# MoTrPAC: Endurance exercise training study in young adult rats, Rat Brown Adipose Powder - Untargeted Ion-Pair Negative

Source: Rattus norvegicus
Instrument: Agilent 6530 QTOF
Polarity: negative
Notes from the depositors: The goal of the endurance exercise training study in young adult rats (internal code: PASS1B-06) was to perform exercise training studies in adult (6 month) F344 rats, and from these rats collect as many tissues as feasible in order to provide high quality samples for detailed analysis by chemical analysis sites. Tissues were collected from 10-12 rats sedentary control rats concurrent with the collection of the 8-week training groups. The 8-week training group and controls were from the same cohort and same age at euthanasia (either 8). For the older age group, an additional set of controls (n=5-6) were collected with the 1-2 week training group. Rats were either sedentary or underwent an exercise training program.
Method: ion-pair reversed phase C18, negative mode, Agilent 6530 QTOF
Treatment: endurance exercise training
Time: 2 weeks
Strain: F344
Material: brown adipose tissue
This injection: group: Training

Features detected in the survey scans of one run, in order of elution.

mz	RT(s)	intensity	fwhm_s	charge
413.983	324	2.3e3	56	-
334.977	324	2.2e3	24	-
365.919	325	8.5e3	49	1
375.020	327	3.4e3	10	-
293.017	327	3.1e3	7	-
250.973	327	3.0e3	9	-
332.975	327	2.1e3	7	-
135.030	328	7.3e3	7	-
241.012	328	2.3e3	5	-
445.910	328	2.0e3	8	-
247.964	329	2.8e3	8	-
462.926	330	2.4e3	52	-
448.922	330	2.2e3	15	-
498.984	331	2.1e3	6	-
841.248	332	2.7e3	12	1
546.161	332	2.4e3	7	-
249.978	333	7.8e3	54	-
544.146	333	4.5e3	7	1
355.042	334	9.6e3	5	-
445.991	334	5.4e3	6	-
388.979	334	5.1e3	6	-
843.108	334	4.0e3	4	-
467.972	334	3.8e3	8	-
504.935	334	3.3e3	27	-
578.187	334	3.2e3	7	-
437.044	334	3.1e3	6	-
453.010	334	2.8e3	6	-
412.954	334	2.8e3	5	-
645.054	334	2.6e3	4	-
549.973	334	2.5e3	4	-
410.954	334	2.5e3	5	-
585.943	334	2.3e3	11	-
503.942	334	2.2e3	9	-
403.982	334	2.2e3	4	-
569.066	335	1.0e4	5	1
560.177	335	6.7e3	8	1
371.007	335	5.1e3	6	-
431.027	335	5.1e3	6	-
576.173	335	4.5e3	6	-
362.292	335	3.9e3	5	-
385.972	335	3.4e3	6	-
386.979	335	3.1e3	5	-
363.920	335	2.6e3	12	-
543.958	335	2.6e3	5	-
558.163	336	5.0e3	7	1
422.931	336	4.6e3	36	-
214.989	336	4.3e3	4	-
258.980	336	3.5e3	4	-
102.976	336	3.4e3	15	-
433.177	336	3.1e3	6	-
442.073	336	3.0e3	4	-
465.064	336	2.4e3	6	-
391.166	336	2.0e3	5	-
232.976	337	4.8e3	23	-
485.032	337	2.7e3	4	-
201.958	337	2.5e3	14	-
292.992	337	2.5e3	33	-
390.983	338	5.3e3	7	-
146.046	338	3.4e3	8	-
479.914	338	3.1e3	4	-
288.951	339	3.5e3	11	-
370.953	339	2.8e3	14	-
477.916	339	2.5e3	8	-
615.895	339	2.0e3	6	-
303.953	340	7.8e3	10	1
402.946	340	5.1e3	6	-
342.924	340	4.7e3	7	-
317.968	340	4.1e3	11	-
424.928	340	3.7e3	9	-
598.942	340	3.1e3	6	-
518.887	340	2.8e3	4	1
202.929	340	2.6e3	10	-
431.962	340	2.4e3	7	-
595.937	341	1.0e4	7	1
363.974	341	7.6e3	11	-
365.036	341	5.3e3	7	-
175.024	341	5.0e3	7	-
384.973	341	5.0e3	7	-
481.946	341	4.5e3	11	1
499.952	341	3.8e3	11	-
286.949	341	3.5e3	7	-
191.020	341	3.4e3	8	-
575.938	341	3.3e3	10	1
331.000	341	3.0e3	10	-
124.008	341	2.8e3	9	-
677.942	341	2.8e3	5	-
404.941	341	2.4e3	7	-
463.989	341	2.2e3	7	-
255.011	341	2.2e3	8	-
377.989	341	2.2e3	9	-
627.955	341	2.2e3	6	-
369.008	342	7.6e3	6	1
399.939	342	7.0e3	8	-
111.009	342	4.9e3	7	-
145.014	342	4.8e3	7	-
308.988	342	4.8e3	6	-
57.036	342	4.2e3	7	-
451.008	342	3.8e3	7	-
115.921	342	3.7e3	18	-
413.001	342	3.6e3	11	-
